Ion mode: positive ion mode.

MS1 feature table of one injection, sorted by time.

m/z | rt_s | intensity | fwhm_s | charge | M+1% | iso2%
258.005 | 137 | 4.1e0 | 4 | - | - | -
157.135 | 137 | 3.0e0 | 3 | - | - | -
159.969 | 138 | 1.2e1 | 6 | - | - | -
140.046 | 138 | 1.9e1 | 5 | - | - | -
347.206 | 138 | 1.4e1 | 5 | - | - | -
109.031 | 139 | 1.5e1 | 3 | - | - | -
141.054 | 139 | 9.0e0 | 8 | - | - | -
115.040 | 139 | 3.0e0 | 3 | - | - | -
525.233 | 139 | 4.1e0 | 3 | - | - | -
117.933 | 140 | 1.0e1 | 4 | - | - | -
115.980 | 140 | 4.1e0 | 6 | - | - | -
216.147 | 141 | 3.0e0 | 4 | - | - | -
114.975 | 141 | 1.5e1 | 4 | - | - | -
347.865 | 142 | 3.0e0 | 4 | - | - | -
150.059 | 142 | 3.0e0 | 3 | - | - | -
158.004 | 142 | 1.2e1 | 6 | - | - | -
215.137 | 143 | 2.5e1 | 5 | - | - | -
166.085 | 143 | 1.6e1 | 11 | - | - | -
127.071 | 143 | 5.1e0 | 2 | - | - | -
275.890 | 143 | 4.1e0 | 4 | - | - | -
186.958 | 143 | 2.5e1 | 4 | - | - | -
131.968 | 143 | 3.0e0 | 5 | - | - | -
115.964 | 144 | 1.1e1 | 3 | - | - | -
117.939 | 144 | 7.1e0 | 8 | - | - | -
102.013 | 144 | 6.1e0 | 8 | - | - | -
111.020 | 144 | 2.1e1 | 18 | - | - | -
417.226 | 144 | 3.0e0 | 2 | - | - | -
112.013 | 145 | 6.1e0 | 6 | - | - | -
126.963 | 145 | 6.1e0 | 4 | - | - | -
131.978 | 145 | 5.1e0 | 5 | - | - | -
116.076 | 146 | 4.2e0 | 4 | - | - | -
187.062 | 146 | 1.7e1 | 3 | - | - | -
307.068 | 147 | 8.1e0 | 5 | - | - | -
171.992 | 147 | 7.1e0 | 6 | - | - | -
120.084 | 147 | 1.3e1 | 7 | - | - | -
128.954 | 148 | 3.9e1 | 5 | - | - | -
391.095 | 148 | 7.1e0 | 5 | - | - | -
114.076 | 149 | 4.1e0 | 3 | - | - | -
117.935 | 149 | 8.3e0 | 8 | - | - | -
130.049 | 149 | 6.6e0 | 4 | - | - | -
505.086 | 149 | 3.0e0 | 4 | - | - | -
171.147 | 150 | 8.1e0 | 3 | - | - | -
116.069 | 150 | 9.1e0 | 5 | - | - | -
102.011 | 150 | 6.1e0 | 3 | - | - | -
259.890 | 150 | 3.0e0 | 7 | - | - | -
115.968 | 151 | 1.0e1 | 5 | - | - | -
117.940 | 152 | 1.0e1 | 4 | - | - | -
167.893 | 152 | 5.1e0 | 2 | - | - | -
103.053 | 153 | 3.5e1 | 4 | - | - | -
452.172 | 153 | 2.2e1 | 2 | - | - | -
107.050 | 153 | 2.0e1 | 5 | - | - | -
114.975 | 154 | 1.0e1 | 7 | - | - | -
111.979 | 154 | 1.0e1 | 4 | - | - | -
569.155 | 154 | 3.0e0 | 4 | - | - | -
106.991 | 154 | 3.0e0 | 5 | - | - | -
186.960 | 155 | 2.8e1 | 7 | - | - | -
184.986 | 155 | 7.1e0 | 2 | - | - | -
112.017 | 155 | 6.1e0 | 3 | - | - | -
348.176 | 155 | 1.8e1 | 4 | - | - | -
131.968 | 155 | 3.0e0 | 3 | - | - | -
435.168 | 156 | 1.4e1 | 5 | - | - | -
117.959 | 156 | 4.1e0 | 6 | - | - | -
128.954 | 156 | 3.6e1 | 6 | - | - | -
434.158 | 157 | 3.8e1 | 3 | - | - | -
100.509 | 157 | 6.1e0 | 9 | - | - | -
121.084 | 157 | 5.1e0 | 3 | - | - | -
171.118 | 157 | 4.1e0 | 4 | - | - | -
186.956 | 157 | 3.2e1 | 7 | - | - | -
102.093 | 157 | 7.1e0 | 6 | - | - | -
125.964 | 157 | 5.0e0 | 3 | - | - | -
169.971 | 158 | 5.1e0 | 7 | - | - | -
115.962 | 158 | 1.3e1 | 5 | - | - | -
111.986 | 158 | 1.3e1 | 5 | - | - | -
261.045 | 159 | 2.4e1 | 3 | - | - | -
362.179 | 160 | 6.1e0 | 2 | - | - | -
112.024 | 160 | 5.4e0 | 2 | - | - | -
165.057 | 160 | 2.1e1 | 3 | - | - | -
114.971 | 161 | 1.3e1 | 4 | - | - | -
102.017 | 161 | 4.1e0 | 3 | - | - | -
112.966 | 161 | 9.1e0 | 3 | - | - | -
149.033 | 161 | 3.0e0 | 5 | - | - | -
147.962 | 161 | 3.0e0 | 5 | - | - | -
325.108 | 162 | 2.2e1 | 4 | - | - | -
231.085 | 162 | 1.5e1 | 3 | - | - | -
217.099 | 162 | 6.1e0 | 3 | - | - | -
174.107 | 162 | 3.0e0 | 4 | - | - | -
143.961 | 162 | 8.1e0 | 4 | - | - | -
494.243 | 163 | 1.1e1 | 3 | - | - | -
158.004 | 163 | 1.4e1 | 5 | - | - | -
113.021 | 163 | 4.4e0 | 3 | - | - | -
129.043 | 164 | 3.0e0 | 5 | - | - | -
279.137 | 164 | 4.2e1 | 3 | - | - | -
186.961 | 164 | 2.7e1 | 5 | - | - | -
111.980 | 164 | 1.0e1 | 5 | - | - | -
303.885 | 164 | 5.1e0 | 2 | - | - | -
112.516 | 166 | 5.1e0 | 4 | - | - | -
260.160 | 167 | 3.5e1 | 3 | - | - | -
422.169 | 167 | 1.9e1 | 4 | - | - | -
447.241 | 167 | 5.1e0 | 3 | - | - | -
449.231 | 167 | 4.1e0 | 6 | - | - | -
111.021 | 168 | 2.2e1 | 6 | - | - | -
139.988 | 169 | 6.8e0 | 5 | - | - | -
346.204 | 170 | 1.0e1 | 3 | - | - | -
114.973 | 170 | 1.5e1 | 8 | - | - | -
159.965 | 170 | 9.6e0 | 7 | - | - | -
307.093 | 172 | 7.3e0 | 4 | - | - | -
281.106 | 172 | 3.0e0 | 4 | - | - | -
186.959 | 173 | 3.3e1 | 7 | - | - | -
149.953 | 173 | 5.8e0 | 2 | - | - | -
110.016 | 174 | 9.1e0 | 12 | - | - | -
171.996 | 174 | 7.1e0 | 5 | - | - | -
158.002 | 175 | 1.7e1 | 12 | - | - | -
157.091 | 175 | 9.1e0 | 5 | - | - | -
361.189 | 175 | 8.1e0 | 5 | - | - | -
154.999 | 175 | 6.3e0 | 4 | - | - | -
100.013 | 175 | 6.1e0 | 2 | - | - | -
141.961 | 175 | 3.9e1 | 19 | - | - | -
229.153 | 176 | 2.1e1 | 5 | - | - | -
112.960 | 176 | 1.0e1 | 8 | - | - | -
135.104 | 176 | 2.9e1 | 3 | - | - | -
102.090 | 176 | 3.0e0 | 6 | - | - | -
347.187 | 178 | 4.1e0 | 4 | - | - | -
318.140 | 178 | 5.1e0 | 5 | - | - | -
187.956 | 178 | 4.1e0 | 4 | - | - | -
518.227 | 179 | 3.0e0 | 4 | - | - | -
326.202 | 179 | 9.1e0 | 5 | - | - | -
100.506 | 179 | 8.1e0 | 7 | - | - | -
358.188 | 179 | 6.1e0 | 4 | - | - | -
148.067 | 179 | 6.1e0 | 3 | - | - | -
169.975 | 180 | 9.8e0 | 6 | - | - | -
143.959 | 180 | 8.1e0 | 3 | - | - | -
110.021 | 180 | 9.0e0 | 4 | - | - | -
102.012 | 180 | 8.1e0 | 6 | - | - | -
156.967 | 181 | 1.1e1 | 4 | - | - | -
114.074 | 181 | 4.1e0 | 6 | - | - | -
186.955 | 182 | 2.5e1 | 8 | - | - | -
128.950 | 183 | 3.2e1 | 5 | - | - | -
114.972 | 184 | 1.5e1 | 4 | - | - | -
130.003 | 184 | 4.1e0 | 5 | - | - | -
432.213 | 184 | 3.0e0 | 3 | - | - | -
223.996 | 185 | 3.0e0 | 5 | - | - | -
116.069 | 185 | 7.1e0 | 5 | - | - | -
129.037 | 185 | 4.1e0 | 3 | - | - | -
147.049 | 186 | 5.1e0 | 5 | - | - | -
151.038 | 186 | 4.1e0 | 3 | - | - | -
184.978 | 186 | 9.1e0 | 6 | - | - | -
569.225 | 186 | 3.0e0 | 4 | - | - | -
186.962 | 187 | 2.6e1 | 3 | - | - | -
115.966 | 187 | 1.1e1 | 7 | - | - | -
156.968 | 188 | 1.0e1 | 7 | - | - | -
113.017 | 188 | 3.0e0 | 4 | - | - | -
128.954 | 188 | 3.8e1 | 13 | - | - | -
114.967 | 188 | 1.1e1 | 4 | - | - | -
376.199 | 188 | 5.1e0 | 3 | - | - | -
100.508 | 189 | 9.1e0 | 8 | - | - | -
159.966 | 190 | 1.2e1 | 6 | - | - | -
171.997 | 190 | 9.1e0 | 3 | - | - | -
149.961 | 190 | 4.1e0 | 4 | - | - | -
102.015 | 191 | 9.1e0 | 4 | - | - | -
159.094 | 191 | 1.9e1 | 3 | - | - | -
486.260 | 191 | 5.1e0 | 4 | - | - | -
130.061 | 192 | 1.8e1 | 2 | - | - | -
131.972 | 192 | 4.1e0 | 4 | - | - | -
128.950 | 193 | 3.3e1 | 5 | - | - | -
207.065 | 193 | 3.2e1 | 2 | - | - | -
141.961 | 194 | 3.6e1 | 7 | - | - | -
165.057 | 194 | 1.6e1 | 4 | - | - | -
233.030 | 194 | 3.0e0 | 6 | - | - | -
743.218 | 194 | 1.4e1 | 5 | - | - | -
130.006 | 194 | 8.1e0 | 6 | - | - | -
115.959 | 195 | 8.7e0 | 5 | - | - | -
141.964 | 196 | 3.7e1 | 6 | - | - | -
131.974 | 196 | 7.1e0 | 3 | - | - | -
149.956 | 196 | 4.6e0 | 4 | - | - | -
169.980 | 196 | 1.3e1 | 16 | - | - | -
145.939 | 196 | 1.1e1 | 8 | - | - | -
175.116 | 197 | 7.1e0 | 5 | - | - | -
359.234 | 198 | 4.3e1 | 4 | - | - | -
114.967 | 198 | 1.2e1 | 3 | - | - | -
172.003 | 198 | 8.0e0 | 5 | - | - | -
513.055 | 198 | 1.7e1 | 3 | - | - | -
338.082 | 198 | 1.4e1 | 3 | - | - | -
394.209 | 198 | 4.1e0 | 4 | - | - | -
419.114 | 199 | 2.6e1 | 2 | - | - | -
145.950 | 199 | 8.7e0 | 4 | - | - | -
116.069 | 199 | 3.0e0 | 6 | - | - | -
446.248 | 201 | 6.1e0 | 6 | - | - | -
190.055 | 202 | 3.7e1 | 3 | - | - | -
141.960 | 202 | 3.4e1 | 8 | - | - | -
110.018 | 202 | 1.1e1 | 9 | - | - | -
112.960 | 203 | 1.2e1 | 6 | - | - | -
171.993 | 203 | 1.0e1 | 7 | - | - | -
130.015 | 203 | 9.1e0 | 6 | - | - | -
145.932 | 204 | 9.1e0 | 5 | - | - | -
111.983 | 204 | 1.4e1 | 7 | - | - | -
155.993 | 204 | 3.0e0 | 3 | - | - | -
147.046 | 205 | 2.0e1 | 3 | - | - | -
117.936 | 205 | 8.1e0 | 4 | - | - | -
158.005 | 205 | 2.2e1 | 5 | - | - | -
171.150 | 206 | 3.0e0 | 4 | - | - | -
112.965 | 207 | 1.1e1 | 3 | - | - | -
163.087 | 207 | 5.1e0 | 4 | - | - | -
112.018 | 207 | 1.2e1 | 12 | - | - | -
100.014 | 207 | 4.1e0 | 4 | - | - | -
788.240 | 208 | 1.8e1 | 3 | - | - | -
416.249 | 208 | 3.0e0 | 4 | - | - | -
111.020 | 208 | 2.7e1 | 54 | - | - | -
171.993 | 208 | 1.4e1 | 4 | - | - | -
143.957 | 208 | 7.6e0 | 4 | - | - | -
179.066 | 208 | 5.1e0 | 5 | - | - | -
102.013 | 209 | 9.1e0 | 6 | - | - | -
583.169 | 209 | 2.5e1 | 3 | - | - | -
501.120 | 209 | 3.0e0 | 5 | - | - | -
199.983 | 210 | 3.0e0 | 4 | - | - | -
154.984 | 211 | 9.1e0 | 6 | - | - | -
236.939 | 211 | 5.1e0 | 6 | - | - | -
127.963 | 211 | 4.1e0 | 6 | - | - | -
114.969 | 211 | 1.2e1 | 4 | - | - | -
154.999 | 212 | 9.3e0 | 5 | - | - | -
111.987 | 212 | 1.2e1 | 6 | - | - | -
457.115 | 213 | 3.5e1 | 3 | - | - | -
141.964 | 213 | 3.0e1 | 5 | - | - | -
436.185 | 213 | 2.8e1 | 5 | - | - | -
156.967 | 213 | 5.1e0 | 5 | - | - | -
131.971 | 214 | 4.1e0 | 4 | - | - | -
596.300 | 214 | 3.0e0 | 5 | - | - | -
1219.222 | 216 | 6.1e0 | 2 | - | - | -
584.365 | 216 | 3.6e1 | 3 | - | - | -
675.095 | 217 | 1.9e1 | 4 | - | - | -
143.959 | 217 | 8.1e0 | 5 | - | - | -
158.009 | 217 | 2.0e1 | 6 | - | - | -
725.090 | 217 | 6.1e0 | 4 | - | - | -
154.975 | 218 | 6.8e0 | 3 | - | - | -
436.178 | 219 | 3.9e1 | 6 | - | - | -
727.214 | 219 | 3.2e1 | 3 | - | - | -
112.021 | 220 | 9.0e0 | 3 | - | - | -
100.506 | 220 | 8.1e0 | 7 | - | - | -
147.117 | 220 | 9.1e0 | 3 | - | - | -
158.004 | 221 | 2.3e1 | 8 | - | - | -
406.174 | 221 | 1.9e1 | 3 | - | - | -
147.048 | 222 | 3.3e1 | 4 | - | - | -
102.014 | 222 | 7.5e0 | 7 | - | - | -
186.962 | 222 | 3.0e1 | 7 | - | - | -
744.221 | 223 | 1.7e1 | 5 | - | - | -
112.015 | 223 | 1.1e1 | 5 | - | - | -
203.976 | 223 | 1.0e1 | 3 | - | - | -
142.970 | 223 | 6.1e0 | 4 | - | - | -
743.206 | 223 | 3.5e1 | 3 | - | - | -
115.969 | 224 | 1.2e1 | 3 | - | - | -
149.953 | 224 | 4.1e0 | 4 | - | - | -
110.021 | 224 | 9.1e0 | 4 | - | - | -
129.956 | 225 | 7.1e0 | 5 | - | - | -
186.955 | 226 | 2.8e1 | 3 | - | - | -
128.957 | 226 | 3.6e1 | 10 | - | - | -
743.213 | 226 | 3.4e1 | 2 | - | - | -
100.511 | 226 | 1.0e1 | 9 | - | - | -
608.604 | 228 | 3.8e1 | 3 | - | - | -
1796.363 | 228 | 1.9e1 | 2 | - | - | -
600.120 | 228 | 1.7e1 | 3 | - | - | -
1216.240 | 228 | 4.3e1 | 4 | - | - | -
338.554 | 228 | 3.9e1 | 3 | - | - | -
675.089 | 228 | 1.9e1 | 5 | - | - | -
339.550 | 228 | 1.4e1 | 4 | - | - | -
587.237 | 228 | 1.3e1 | 4 | - | - | -
145.929 | 228 | 1.2e1 | 4 | - | - | -
154.999 | 228 | 7.5e0 | 5 | - | - | -
100.506 | 228 | 6.1e0 | 7 | - | - | -
141.959 | 229 | 2.8e1 | 9 | - | - | -
620.100 | 229 | 7.1e0 | 4 | - | - | -
130.004 | 229 | 9.1e0 | 2 | - | - | -
678.069 | 229 | 6.9e0 | 4 | - | - | -
112.020 | 230 | 8.1e0 | 2 | - | - | -
1216.221 | 231 | 3.4e1 | 2 | - | - | -
634.557 | 231 | 2.0e1 | 4 | - | - | -
1193.288 | 231 | 1.2e1 | 6 | - | - | -
1795.369 | 231 | 2.1e1 | 5 | - | - | -
318.039 | 231 | 1.9e1 | 3 | - | - | -
610.110 | 231 | 1.4e1 | 2 | - | - | -
683.062 | 231 | 1.4e1 | 4 | - | - | -
143.960 | 231 | 6.1e0 | 5 | - | - | -
600.605 | 232 | 2.9e1 | 3 | - | - | -
1797.392 | 232 | 1.0e1 | 3 | - | - | -
1147.331 | 232 | 2.6e1 | 3 | - | - | -
773.241 | 232 | 1.9e1 | 4 | - | - | -
637.161 | 233 | 1.1e1 | 3 | - | - | -
445.126 | 233 | 1.5e1 | 4 | - | - | -
1793.383 | 234 | 7.1e0 | 7 | - | - | -
385.133 | 235 | 3.3e1 | 3 | - | - | -
663.072 | 235 | 2.2e1 | 3 | - | - | -
969.152 | 235 | 1.4e1 | 3 | - | - | -
115.971 | 235 | 8.1e0 | 4 | - | - | -
1886.373 | 236 | 2.7e1 | 3 | - | - | -
649.114 | 236 | 2.3e1 | 5 | - | - | -
640.272 | 238 | 2.9e1 | 5 | - | - | -
110.017 | 238 | 1.2e1 | 5 | - | - | -
175.147 | 239 | 3.1e1 | 3 | - | - | -
115.964 | 239 | 1.2e1 | 4 | - | - | -
355.060 | 239 | 8.1e0 | 4 | - | - | -
158.010 | 240 | 1.7e1 | 5 | - | - | -
112.016 | 240 | 1.1e1 | 11 | - | - | -
127.078 | 242 | 2.2e1 | 5 | - | - | -
660.805 | 242 | 1.7e1 | 4 | - | - | -
169.977 | 243 | 9.5e0 | 6 | - | - | -
664.076 | 243 | 3.4e1 | 4 | - | - | -
433.107 | 243 | 3.2e1 | 4 | - | - | -
592.110 | 243 | 2.7e1 | 3 | - | - | -
130.008 | 244 | 7.1e0 | 5 | - | - | -
478.568 | 244 | 2.0e1 | 2 | - | - | -
959.145 | 244 | 2.0e1 | 3 | - | - | -
1296.213 | 244 | 1.2e1 | 2 | - | - | -
481.980 | 245 | 3.4e1 | 3 | - | - | -
701.087 | 245 | 2.9e1 | 2 | - | - | -
431.258 | 246 | 1.7e1 | 2 | - | - | -
365.137 | 246 | 1.3e1 | 4 | - | - | -
322.178 | 247 | 2.9e1 | 2 | - | - | -
112.021 | 247 | 9.1e0 | 4 | - | - | -
141.964 | 247 | 3.1e1 | 5 | - | - | -
159.102 | 248 | 3.2e1 | 3 | - | - | -
592.278 | 248 | 7.1e0 | 4 | - | - | -
691.318 | 248 | 2.4e1 | 4 | 3 | 75 | -
310.042 | 249 | 2.2e1 | 4 | - | - | -
461.271 | 249 | 1.0e1 | 5 | - | - | -
1184.759 | 249 | 5.1e0 | 3 | - | - | -
665.085 | 249 | 3.9e1 | 4 | - | - | -
957.146 | 249 | 1.8e1 | 4 | - | - | -
708.072 | 249 | 1.0e1 | 4 | - | - | -
571.452 | 249 | 1.0e1 | 3 | - | - | -
112.955 | 249 | 6.0e0 | 5 | - | - | -
330.554 | 250 | 3.0e1 | 3 | 2 | 42 | -
665.071 | 250 | 3.0e1 | 5 | - | - | -
549.153 | 250 | 2.0e1 | 4 | - | - | -
588.156 | 250 | 1.9e1 | 3 | - | - | -
901.166 | 250 | 1.8e1 | 2 | - | - | -
659.100 | 250 | 2.6e1 | 3 | - | - | -
186.956 | 250 | 2.5e1 | 5 | - | - | -
100.513 | 250 | 1.0e1 | 3 | - | - | -
111.984 | 252 | 1.2e1 | 5 | - | - | -
407.062 | 252 | 9.1e0 | 3 | - | - | -
111.522 | 252 | 4.9e0 | 5 | - | - | -
141.962 | 253 | 3.3e1 | 7 | - | - | -
158.002 | 253 | 1.9e1 | 6 | - | - | -
112.965 | 253 | 1.4e1 | 2 | - | - | -
451.231 | 253 | 5.1e0 | 4 | - | - | -
757.220 | 254 | 3.8e1 | 3 | - | - | -
115.968 | 254 | 1.4e1 | 8 | - | - | -
111.019 | 254 | 3.0e1 | 15 | - | - | -
100.509 | 254 | 1.0e1 | 5 | - | - | -
139.995 | 254 | 9.1e0 | 4 | - | - | -
237.097 | 255 | 1.1e1 | 3 | - | - | -
114.966 | 255 | 1.0e1 | 6 | - | - | -
112.022 | 256 | 1.0e1 | 4 | - | - | -
340.065 | 256 | 7.1e0 | 3 | - | - | -
529.045 | 257 | 3.9e1 | 4 | - | - | -
1189.323 | 257 | 3.5e1 | 3 | - | - | -
1213.296 | 257 | 2.3e1 | 2 | - | - | -
654.092 | 257 | 1.2e1 | 3 | - | - | -
625.183 | 257 | 1.0e1 | 5 | - | - | -
129.955 | 258 | 4.1e0 | 4 | - | - | -
141.962 | 259 | 3.9e1 | 5 | - | - | -
648.582 | 259 | 1.8e1 | 4 | - | - | -
376.073 | 259 | 1.1e1 | 2 | - | - | -
141.959 | 259 | 3.5e1 | 19 | - | - | -
111.017 | 260 | 3.0e1 | 8 | - | - | -
112.014 | 260 | 1.6e1 | 4 | - | - | -
114.974 | 260 | 1.1e1 | 3 | - | - | -
130.016 | 260 | 7.2e0 | 4 | - | - | -
579.178 | 261 | 1.8e1 | 4 | - | - | -
156.965 | 261 | 1.1e1 | 3 | - | - | -
816.235 | 261 | 8.3e0 | 2 | - | - | -
102.017 | 261 | 8.1e0 | 4 | - | - | -
112.957 | 262 | 1.0e1 | 11 | - | - | -
186.957 | 262 | 3.4e1 | 7 | - | - | -
536.229 | 263 | 3.2e1 | 4 | - | - | -
518.224 | 263 | 2.7e1 | 2 | - | - | -
105.035 | 263 | 2.7e1 | 2 | - | - | -
757.830 | 263 | 1.2e1 | 4 | - | - | -
337.059 | 263 | 2.3e1 | 5 | - | - | -
809.178 | 264 | 2.5e1 | 3 | - | - | -
772.205 | 264 | 1.5e1 | 4 | - | - | -
771.211 | 264 | 3.6e1 | 3 | - | - | -
840.133 | 264 | 2.5e1 | 4 | - | - | -
112.020 | 264 | 1.0e1 | 4 | - | - | -
791.226 | 265 | 4.2e1 | 3 | - | - | -
785.186 | 265 | 2.5e1 | 3 | - | - | -
651.625 | 265 | 2.2e1 | 3 | - | - | -
1467.321 | 265 | 2.0e1 | 4 | - | - | -
720.106 | 265 | 1.1e1 | 4 | - | - | -
1465.286 | 265 | 3.9e1 | 4 | - | - | -
663.123 | 265 | 3.0e1 | 4 | - | - | -
613.157 | 266 | 5.1e0 | 3 | - | - | -
115.965 | 267 | 1.2e1 | 12 | - | - | -
110.020 | 268 | 1.6e1 | 5 | - | - | -
804.395 | 268 | 8.5e0 | 5 | - | - | -
611.160 | 269 | 3.8e1 | 17 | - | - | -
139.989 | 269 | 9.4e0 | 4 | - | - | -
802.227 | 270 | 2.4e1 | 3 | - | - | -
100.511 | 271 | 8.1e0 | 14 | - | - | -
201.125 | 272 | 1.2e1 | 2 | - | - | -
112.013 | 272 | 1.4e1 | 7 | - | - | -
112.960 | 272 | 9.9e0 | 3 | - | - | -
